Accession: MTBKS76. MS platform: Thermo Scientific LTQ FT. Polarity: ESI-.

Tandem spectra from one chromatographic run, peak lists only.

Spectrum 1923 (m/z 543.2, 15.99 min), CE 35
335.2:6
496.2:16
496.8:100
497.9:6

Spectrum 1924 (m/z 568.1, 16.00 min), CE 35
207.0:17
219.0:5
304.1:15
347.9:100
349.0:6
484.6:7
501.0:8
520.9:8
521.9:17

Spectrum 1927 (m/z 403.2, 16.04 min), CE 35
161.0:47
162.9:36
178.9:38
220.9:31
241.2:41
242.1:28
335.0:38
357.2:32
358.4:27
385.1:100

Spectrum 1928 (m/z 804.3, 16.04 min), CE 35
259.2:15
337.0:7
585.1:9
603.0:100
604.0:31
663.0:62
664.1:7
734.7:7
736.1:7
758.5:7

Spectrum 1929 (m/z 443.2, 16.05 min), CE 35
219.0:29
220.0:17
220.9:100
222.0:21
223.0:42
347.9:25
353.0:25
374.8:28
396.0:32
397.9:16

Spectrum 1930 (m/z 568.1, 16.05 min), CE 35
207.0:15
218.9:6
304.0:19
347.8:100
483.9:4
500.7:5
520.4:7
521.5:17
522.8:9

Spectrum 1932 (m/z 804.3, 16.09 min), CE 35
235.1:9
258.9:13
319.2:5
336.9:14
584.9:11
603.0:100
604.0:23
662.9:36
663.9:8

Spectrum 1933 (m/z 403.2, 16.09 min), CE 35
131.0:25
161.1:44
178.9:44
241.4:55
242.2:38
334.3:31
335.0:47
356.9:31
357.9:43
385.2:100

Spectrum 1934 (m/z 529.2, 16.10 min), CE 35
173.0:42
191.1:100
337.1:19
347.9:20
367.1:93
368.1:16
460.8:56
470.8:19
482.1:18
483.0:20

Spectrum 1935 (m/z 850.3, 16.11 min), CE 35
289.1:22
383.2:15
631.3:16
649.0:100
649.9:30
709.1:29
802.8:29
804.0:25
804.7:16
828.1:22

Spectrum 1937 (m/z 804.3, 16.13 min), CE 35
235.0:7
259.1:10
336.8:10
441.0:5
585.1:13
603.0:100
604.1:26
663.0:43
664.0:6
756.8:5

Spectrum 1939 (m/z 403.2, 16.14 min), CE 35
161.1:43
163.2:36
179.2:26
221.0:45
242.2:100
334.9:31
344.7:32
356.9:86
357.7:22
385.0:63

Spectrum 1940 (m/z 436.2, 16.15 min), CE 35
228.1:56
256.2:78
274.1:91
366.8:57
368.9:45
389.1:40
390.0:63
390.9:23
418.1:100
419.2:31

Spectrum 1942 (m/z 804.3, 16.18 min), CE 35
235.1:11
259.0:16
585.0:20
603.0:100
604.0:24
663.1:41
664.2:7
756.7:6
757.7:8
758.4:8

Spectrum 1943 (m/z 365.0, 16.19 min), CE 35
152.9:65
211.0:57
285.0:4
320.9:100
322.0:13
347.0:14

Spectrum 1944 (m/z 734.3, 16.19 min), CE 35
686.7:7
688.0:100

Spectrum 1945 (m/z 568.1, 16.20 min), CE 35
207.0:17
304.1:18
347.9:100
349.1:5
432.5:4
499.0:9
500.6:11
521.0:8
521.9:6
522.9:5

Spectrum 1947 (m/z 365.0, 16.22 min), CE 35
153.1:57
154.1:4
210.9:56
212.0:5
285.1:6
320.9:100
322.0:14
347.0:17
348.0:4

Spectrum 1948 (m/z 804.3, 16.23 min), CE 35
235.0:12
336.7:12
584.9:22
603.0:100
604.1:20
663.1:37
664.3:8
756.6:16
757.9:10
785.6:9

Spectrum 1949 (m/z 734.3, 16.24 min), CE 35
688.1:100

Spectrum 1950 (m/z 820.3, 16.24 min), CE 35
289.1:24
355.0:49
367.1:16
456.9:12
601.2:23
619.0:100
619.9:19
679.1:39
773.4:25
774.4:10

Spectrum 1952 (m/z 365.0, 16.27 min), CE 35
152.9:71
153.9:4
210.9:70
212.0:4
285.0:7
321.0:100
322.0:9
347.1:29
348.0:5

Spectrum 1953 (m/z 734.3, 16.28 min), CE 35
666.7:4
686.8:6
688.1:100

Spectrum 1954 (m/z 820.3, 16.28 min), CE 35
265.1:19
355.0:48
438.9:22
456.9:28
601.0:29
619.0:100
619.9:38
679.0:64
680.2:21
772.7:23

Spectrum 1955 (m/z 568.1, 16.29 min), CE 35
206.9:31
304.1:26
347.8:100
348.7:10
405.1:9
484.9:6
500.7:5
509.0:4
521.6:17
522.7:6

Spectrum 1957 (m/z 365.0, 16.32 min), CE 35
153.1:58
154.0:4
210.9:83
211.9:5
285.0:12
320.9:100
322.0:12
346.9:56
347.9:7

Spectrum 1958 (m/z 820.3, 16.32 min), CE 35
289.1:19
355.1:50
439.0:17
456.7:25
600.6:15
619.0:74
679.0:100
772.5:34
773.4:20
775.1:19

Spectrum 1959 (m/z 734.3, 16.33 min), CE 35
491.1:18
514.0:11
544.3:6
598.9:9
642.9:6
649.2:19
687.4:48
688.2:100
712.8:15
713.8:7

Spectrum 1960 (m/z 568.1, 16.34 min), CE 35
207.0:28
303.9:21
347.3:6
348.0:100
415.9:6
499.5:10
520.5:8
521.3:14
521.9:10
522.8:8

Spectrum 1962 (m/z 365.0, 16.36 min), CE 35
152.9:48
210.9:100
285.1:18
320.9:94
322.0:14
347.0:86
348.0:15

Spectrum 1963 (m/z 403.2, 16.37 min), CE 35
160.9:24
179.3:27
221.1:20
241.0:25
242.1:100
356.9:27
358.0:14
361.1:13
385.1:60
386.0:12

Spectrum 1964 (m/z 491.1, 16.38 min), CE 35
251.0:66
281.1:35
311.1:14
353.1:10
371.0:100
372.0:15
401.0:10
422.6:11
444.9:25
473.0:19

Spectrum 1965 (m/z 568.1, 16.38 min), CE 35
207.0:20
304.2:13
347.8:100
348.9:5
500.8:10
520.0:4
520.8:5
521.8:17
523.9:4
551.0:5

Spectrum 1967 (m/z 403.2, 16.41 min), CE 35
131.0:24
161.0:46
162.9:46
179.0:61
221.0:25
241.0:53
241.9:100
357.9:20
385.0:55
386.1:37

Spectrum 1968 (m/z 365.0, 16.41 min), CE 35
152.9:20
210.9:83
285.0:22
320.9:51
322.0:8
346.9:100
348.0:14

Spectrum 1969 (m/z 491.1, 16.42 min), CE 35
251.1:63
281.0:46
311.1:11
353.1:10
371.0:100
372.1:16
383.1:10
444.9:19
445.9:10
472.9:19

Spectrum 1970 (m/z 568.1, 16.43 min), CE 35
207.0:30
218.8:6
304.1:17
347.2:4
347.8:100
500.7:8
520.7:15
521.8:10
522.9:9

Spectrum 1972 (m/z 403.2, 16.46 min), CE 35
131.0:17
160.9:62
163.1:38
179.1:58
220.9:44
235.0:25
241.0:38
242.1:81
385.2:100
386.0:31

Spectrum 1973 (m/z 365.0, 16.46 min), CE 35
153.1:16
210.9:73
285.1:21
319.7:4
321.0:45
322.0:6
346.9:100
348.0:12

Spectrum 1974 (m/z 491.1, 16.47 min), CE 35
251.1:65
281.0:44
311.1:18
353.0:11
371.0:100
372.0:11
383.0:13
422.7:9
444.9:25
473.0:18

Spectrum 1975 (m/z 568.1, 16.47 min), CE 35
206.9:27
304.2:13
347.9:100
348.8:4
498.4:5
500.7:6
521.0:8
521.9:10
550.4:5

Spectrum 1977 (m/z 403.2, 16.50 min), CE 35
161.0:39
163.1:33
179.1:76
221.0:31
223.0:20
235.0:17
241.1:39
242.1:57
385.1:100
386.1:18

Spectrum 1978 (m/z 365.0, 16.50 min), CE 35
152.9:17
211.0:77
211.9:6
285.0:27
286.1:5
319.9:5
320.9:44
321.9:7
346.9:100
347.9:13

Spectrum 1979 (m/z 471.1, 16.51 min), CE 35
403.0:9
425.0:100
426.0:15

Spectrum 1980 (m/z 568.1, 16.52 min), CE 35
207.1:45
218.9:7
304.1:16
347.4:9
348.0:100
349.0:7
498.6:9
521.0:7
521.8:14
522.9:10

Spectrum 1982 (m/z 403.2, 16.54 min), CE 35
161.0:42
163.0:55
179.1:88
197.1:17
220.9:30
235.1:17
241.1:42
242.0:67
343.2:21
385.0:100

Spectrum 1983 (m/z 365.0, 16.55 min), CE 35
153.0:17
211.0:73
212.1:7
285.0:23
320.8:45
321.9:6
347.0:100
348.0:17

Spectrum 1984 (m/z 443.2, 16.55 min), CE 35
219.0:15
220.9:72
221.9:17
223.0:12
237.0:17
353.0:17
395.6:12
397.6:17
399.3:9
399.9:100

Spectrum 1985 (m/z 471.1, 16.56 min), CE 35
403.2:12
425.0:100
426.1:18

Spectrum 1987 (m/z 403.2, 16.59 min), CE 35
130.9:32
161.1:57
163.0:56
179.1:92
220.9:39
241.0:40
242.1:83
335.0:33
356.8:33
385.2:100

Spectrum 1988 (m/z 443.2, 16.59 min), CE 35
143.0:14
189.1:15
219.1:36
220.3:38
221.1:47
223.0:16
237.1:16
374.8:15
396.3:17
400.0:100

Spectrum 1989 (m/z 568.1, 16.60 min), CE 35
207.0:34
304.2:28
322.9:5
347.4:11
348.0:100
404.7:5
500.9:18
520.8:15
521.8:27
523.0:10

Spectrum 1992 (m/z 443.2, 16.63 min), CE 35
131.1:26
160.9:45
178.9:27
219.0:67
220.9:100
237.1:54
281.0:29
347.7:30
397.0:32
399.9:91

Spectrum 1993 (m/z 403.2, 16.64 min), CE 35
145.0:20
161.1:41
163.0:43
179.0:39
220.9:24
241.1:24
242.1:100
357.0:28
361.2:21
385.2:63

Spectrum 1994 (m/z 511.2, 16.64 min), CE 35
465.1:100
466.1:22

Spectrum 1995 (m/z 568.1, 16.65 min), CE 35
207.0:23
304.1:19
347.9:100
485.0:6
498.7:8
501.1:18
520.8:8
521.9:9
522.9:8
549.3:5

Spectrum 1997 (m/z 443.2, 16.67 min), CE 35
130.9:35
143.0:50
161.0:44
188.9:73
219.1:100
221.0:83
237.1:89
281.0:35
400.1:70
424.9:74

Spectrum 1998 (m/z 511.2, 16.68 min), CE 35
465.1:100
466.1:23

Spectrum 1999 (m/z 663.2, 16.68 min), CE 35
443.2:100
593.7:10
594.8:9
599.5:6
600.5:7
601.4:94
602.3:20
616.2:8
616.9:16
618.1:8

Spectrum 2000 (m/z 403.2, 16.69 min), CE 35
179.1:22
221.0:25
221.8:24
242.0:100
333.9:22
334.9:35
345.0:23
356.9:55
370.1:23
385.0:58
